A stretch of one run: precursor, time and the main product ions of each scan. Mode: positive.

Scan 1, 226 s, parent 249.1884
{"ions": [
  {"moz": 73.065, "ab": 1},
  {"moz": 86.096, "ab": 100},
  {"moz": 87.100, "ab": 1},
  {"moz": 149.136, "ab": 34},
  {"moz": 186.149, "ab": 18}
]}

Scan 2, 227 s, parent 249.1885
{"ions": [
  {"moz": 86.096, "ab": 100},
  {"moz": 87.100, "ab": 1},
  {"moz": 149.136, "ab": 36},
  {"moz": 186.149, "ab": 17}
]}

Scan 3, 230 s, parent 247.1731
{"ions": [
  {"moz": 75.085, "ab": 3},
  {"moz": 86.096, "ab": 100},
  {"moz": 99.120, "ab": 4},
  {"moz": 149.136, "ab": 42},
  {"moz": 156.879, "ab": 4},
  {"moz": 161.097, "ab": 3},
  {"moz": 179.056, "ab": 4},
  {"moz": 186.149, "ab": 16}
]}

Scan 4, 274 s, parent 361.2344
{"ions": [
  {"moz": 112.119, "ab": 5},
  {"moz": 215.831, "ab": 5},
  {"moz": 353.411, "ab": 5},
  {"moz": 361.235, "ab": 100}
]}

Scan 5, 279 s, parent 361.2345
{"ions": [
  {"moz": 68.064, "ab": 4},
  {"moz": 71.012, "ab": 4},
  {"moz": 121.065, "ab": 100},
  {"moz": 219.181, "ab": 5},
  {"moz": 220.073, "ab": 6},
  {"moz": 269.080, "ab": 16},
  {"moz": 284.104, "ab": 30},
  {"moz": 287.128, "ab": 5},
  {"moz": 346.817, "ab": 4},
  {"moz": 361.235, "ab": 50}
]}

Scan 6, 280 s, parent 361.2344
{"ions": [
  {"moz": 121.065, "ab": 29},
  {"moz": 213.924, "ab": 1},
  {"moz": 284.104, "ab": 14},
  {"moz": 287.126, "ab": 12},
  {"moz": 309.791, "ab": 1},
  {"moz": 315.121, "ab": 7},
  {"moz": 343.116, "ab": 2},
  {"moz": 361.234, "ab": 100}
]}

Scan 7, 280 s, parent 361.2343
{"ions": [
  {"moz": 74.097, "ab": 5},
  {"moz": 121.065, "ab": 100},
  {"moz": 220.059, "ab": 5},
  {"moz": 220.081, "ab": 7},
  {"moz": 269.080, "ab": 18},
  {"moz": 284.105, "ab": 41},
  {"moz": 287.127, "ab": 6},
  {"moz": 343.709, "ab": 4},
  {"moz": 361.234, "ab": 29}
]}

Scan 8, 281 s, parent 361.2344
{"ions": [
  {"moz": 89.913, "ab": 2},
  {"moz": 121.065, "ab": 31},
  {"moz": 284.104, "ab": 16},
  {"moz": 287.127, "ab": 14},
  {"moz": 315.124, "ab": 8},
  {"moz": 361.235, "ab": 100}
]}

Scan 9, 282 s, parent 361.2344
{"ions": [
  {"moz": 73.915, "ab": 5},
  {"moz": 108.992, "ab": 5},
  {"moz": 121.065, "ab": 31},
  {"moz": 284.103, "ab": 13},
  {"moz": 293.258, "ab": 7},
  {"moz": 361.235, "ab": 100}
]}

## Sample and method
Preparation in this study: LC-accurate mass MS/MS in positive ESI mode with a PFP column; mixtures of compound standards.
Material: mixture of reference compounds (metabolites and exposome chemicals)
Method: positive ESI, PFP column
Run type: standard
Data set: 2022 CASMI Contest - Raw Data
